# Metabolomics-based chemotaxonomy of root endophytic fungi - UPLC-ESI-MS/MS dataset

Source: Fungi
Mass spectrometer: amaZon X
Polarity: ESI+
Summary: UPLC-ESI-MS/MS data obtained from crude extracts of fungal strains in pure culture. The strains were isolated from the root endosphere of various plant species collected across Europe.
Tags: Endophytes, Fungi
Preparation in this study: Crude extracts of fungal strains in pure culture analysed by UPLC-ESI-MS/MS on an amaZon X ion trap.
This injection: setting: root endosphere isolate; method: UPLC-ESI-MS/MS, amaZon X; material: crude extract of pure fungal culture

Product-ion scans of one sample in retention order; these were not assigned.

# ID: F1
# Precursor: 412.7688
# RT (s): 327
127.0531 (16%)
145.0206 (20%)
159.8969 (20%)
184.9280 (22%)
210.9906 (18%)
267.0444 (29%)
368.1346 (26%)
382.1966 (28%)
394.1410 (47%)
394.9983 (17%)
396.0747 (53%)
397.1074 (100%)
398.0480 (19%)
411.0217 (17%)
//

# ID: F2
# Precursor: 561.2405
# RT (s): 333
161.0049 (8%)
163.0284 (10%)
171.0456 (9%)
184.9854 (8%)
199.0402 (85%)
200.0231 (23%)
201.0252 (9%)
217.0621 (16%)
226.9842 (27%)
245.0368 (100%)
262.9966 (73%)
264.0186 (11%)
280.8364 (64%)
281.0068 (26%)
//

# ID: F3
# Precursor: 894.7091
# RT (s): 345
317.9021 (21%)
333.9204 (32%)
334.8827 (14%)
578.0804 (25%)
596.1494 (42%)
597.1147 (13%)
612.0683 (10%)
614.1050 (100%)
615.1158 (30%)
748.3766 (15%)
749.3837 (9%)
750.4729 (11%)
876.2710 (22%)
877.1812 (7%)
//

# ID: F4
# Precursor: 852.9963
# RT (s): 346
380.1082 (3%)
398.1460 (25%)
399.1278 (10%)
560.2712 (2%)
706.4083 (100%)
707.3837 (69%)
708.4018 (21%)
709.4523 (2%)
788.2610 (2%)
832.3416 (3%)
833.2015 (3%)
834.3347 (5%)
835.2308 (3%)
850.5759 (10%)
//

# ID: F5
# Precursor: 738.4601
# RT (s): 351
394.1177 (37%)
412.1109 (67%)
413.0594 (17%)
428.1130 (91%)
429.0986 (59%)
430.1125 (98%)
431.0998 (28%)
590.1751 (44%)
591.2866 (27%)
592.3028 (94%)
593.2896 (38%)
719.2668 (39%)
720.3685 (100%)
721.3240 (68%)
//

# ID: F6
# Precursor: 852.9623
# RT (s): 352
398.1512 (20%)
399.0740 (6%)
573.0514 (4%)
706.4332 (100%)
707.4284 (63%)
708.4395 (19%)
833.1609 (9%)
833.4189 (4%)
833.9612 (4%)
834.4830 (4%)
835.1138 (4%)
836.0926 (4%)
836.3751 (4%)
850.5745 (12%)
//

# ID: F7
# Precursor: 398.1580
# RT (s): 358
130.9593 (27%)
141.9275 (26%)
156.8932 (34%)
157.0927 (33%)
158.9473 (59%)
194.0218 (44%)
196.8352 (26%)
278.9596 (45%)
349.0531 (36%)
368.1105 (43%)
380.1028 (55%)
384.1162 (49%)
396.0192 (100%)
396.2421 (27%)
//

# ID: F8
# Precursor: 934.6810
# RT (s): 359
331.8391 (35%)
462.0651 (23%)
463.0490 (24%)
490.9833 (28%)
609.1882 (34%)
610.0925 (100%)
610.9541 (22%)
853.3865 (23%)
889.2205 (25%)
899.2678 (49%)
915.2855 (71%)
915.9144 (37%)
916.2370 (45%)
917.4834 (46%)
//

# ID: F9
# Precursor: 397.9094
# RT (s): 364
126.0463 (14%)
149.0338 (12%)
269.0474 (5%)
297.9593 (8%)
299.1154 (5%)
338.0988 (10%)
345.2093 (8%)
353.2531 (5%)
366.1373 (11%)
378.0611 (8%)
379.0530 (9%)
379.9920 (6%)
381.1297 (32%)
396.1335 (100%)
//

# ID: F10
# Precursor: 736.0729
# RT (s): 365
329.0424 (23%)
391.0976 (19%)
409.0473 (66%)
427.0739 (100%)
428.0517 (40%)
558.1775 (23%)
573.1938 (19%)
589.1268 (53%)
590.1071 (18%)
637.2791 (27%)
677.2390 (24%)
716.3337 (19%)
717.2388 (70%)
718.2236 (34%)
//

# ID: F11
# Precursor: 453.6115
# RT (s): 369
178.1156 (22%)
244.0219 (37%)
262.7402 (26%)
263.0667 (24%)
278.8996 (25%)
285.1156 (45%)
296.8666 (22%)
308.9717 (27%)
335.0217 (24%)
415.9596 (26%)
434.0234 (25%)
434.9316 (46%)
435.8930 (48%)
437.0448 (100%)
//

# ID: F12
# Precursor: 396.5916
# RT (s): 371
168.8022 (25%)
173.0137 (96%)
178.9544 (20%)
199.9280 (69%)
207.9796 (9%)
209.9865 (13%)
229.1464 (26%)
275.1472 (100%)
300.0496 (12%)
305.0791 (12%)
310.8032 (56%)
335.0204 (22%)
336.0177 (12%)
381.1466 (39%)
//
